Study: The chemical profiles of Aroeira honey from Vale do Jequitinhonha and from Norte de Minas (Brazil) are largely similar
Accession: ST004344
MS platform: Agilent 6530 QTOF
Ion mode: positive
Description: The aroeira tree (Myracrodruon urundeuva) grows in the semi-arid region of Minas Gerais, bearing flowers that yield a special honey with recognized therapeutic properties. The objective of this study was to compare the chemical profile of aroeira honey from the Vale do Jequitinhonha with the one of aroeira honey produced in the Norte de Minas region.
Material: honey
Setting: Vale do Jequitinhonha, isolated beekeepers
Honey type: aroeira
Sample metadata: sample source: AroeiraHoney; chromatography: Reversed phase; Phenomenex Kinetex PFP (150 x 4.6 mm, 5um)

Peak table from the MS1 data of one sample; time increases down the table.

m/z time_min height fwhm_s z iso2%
373.182 11.63 1.3e3 9 - -
128.951 11.63 1.0e3 12 - -
127.073 11.63 1.0e3 24 - -
181.053 11.63 1.8e3 7 - -
237.104 11.63 1.7e3 7 - -
274.095 11.63 1.2e3 4 - -
405.171 11.63 1.1e3 3 - -
152.016 11.63 9.4e2 4 - -
223.130 11.64 2.4e3 7 - -
269.098 11.64 1.8e3 4 - -
381.084 11.64 1.6e3 6 - -
323.138 11.64 1.3e3 6 - -
453.169 11.64 1.1e3 6 - -
111.010 11.64 9.7e2 6 - -
386.142 11.65 3.9e3 4 - -
265.024 11.65 1.5e3 5 - -
385.147 11.65 1.0e3 3 - -
311.140 11.65 1.0e3 3 - -
255.171 11.65 1.0e3 5 - -
227.124 11.66 3.7e3 5 - -
408.125 11.66 3.7e3 5 1 -
261.102 11.66 2.9e3 5 - -
240.942 11.66 2.8e3 60 - -
315.111 11.66 2.2e3 6 1 -
387.145 11.66 2.1e3 5 - -
195.087 11.66 1.9e3 4 - -
532.296 11.66 1.6e3 4 - -
273.168 11.66 1.5e3 5 - -
134.892 11.66 1.3e3 36 - -
111.090 11.66 1.3e3 13 - -
167.035 11.66 1.1e3 17 - -
152.903 11.66 1.0e3 13 - -
255.116 11.66 9.6e2 11 - -
217.080 11.67 1.7e3 5 - -
121.099 11.67 1.3e3 15 - -
234.148 11.67 1.2e3 7 - -
133.101 11.68 1.4e3 7 - -
280.154 11.68 1.4e3 5 - -
406.217 11.68 2.8e3 5 2 -
277.134 11.68 1.5e3 4 - -
405.177 11.68 1.2e3 5 - -
243.120 11.69 2.4e3 4 - -
240.138 11.69 2.2e3 5 - -
450.211 11.69 2.1e3 12 - -
286.142 11.69 1.8e3 6 - -
441.800 11.69 1.5e3 30 - -
363.112 11.69 1.4e3 13 - -
137.095 11.69 9.6e2 8 - -
443.799 11.69 9.4e2 12 - -
410.149 11.70 2.1e3 4 - -
263.123 11.70 1.9e3 5 - -
432.188 11.70 1.7e3 4 - -
414.200 11.70 1.3e3 4 - -
271.118 11.70 1.3e3 4 - -
141.958 11.70 1.2e3 6 - -
185.119 11.70 1.1e3 3 - -
239.084 11.70 1.1e3 4 - -
165.091 11.70 1.0e3 9 - -
347.178 11.70 1.0e3 3 - -
477.821 11.71 1.4e3 41 - -
407.125 11.71 1.1e3 3 - -
243.940 11.71 1.0e3 20 - -
382.152 11.71 9.9e2 5 - -
265.022 11.72 1.4e3 23 - -
632.258 11.72 1.1e3 8 - -
158.059 11.73 2.4e3 9 - -
307.113 11.73 1.6e3 14 - -
262.108 11.73 1.0e3 5 - -
307.146 11.73 1.0e3 5 - -
257.136 11.73 1.0e3 6 - -
313.176 11.74 1.8e3 6 - -
943.992 11.74 1.5e3 9 - -
150.121 11.74 1.9e3 4 - -
123.116 11.74 1.6e3 15 - -
132.101 11.74 1.5e3 6 - -
279.156 11.74 1.2e3 5 - -
233.137 11.74 1.0e3 6 - -
297.239 11.75 2.3e3 23 - -
349.181 11.75 1.4e3 2 - -
277.099 11.75 1.3e3 15 - -
131.083 11.75 1.0e3 4 - -
311.111 11.76 2.0e3 5 - -
352.101 11.76 1.9e3 10 - -
142.122 11.76 1.6e3 7 - -
223.133 11.76 1.5e3 8 - -
319.113 11.76 1.4e3 6 - -
193.068 11.76 1.2e3 6 - -
149.114 11.76 1.0e3 12 - -
144.174 11.77 2.2e3 37 - -
281.171 11.77 1.5e3 6 - -
193.158 11.77 1.3e3 24 - -
354.173 11.77 1.2e3 8 - -
361.096 11.77 1.0e3 8 - -
291.116 11.77 9.8e2 4 - -
469.154 11.78 2.9e3 4 1 -
249.042 11.78 2.6e3 5 - -
102.128 11.78 2.2e3 71 - -
348.122 11.78 2.0e3 11 - -
368.095 11.78 1.7e3 3 - -
402.086 11.78 1.6e3 3 - -
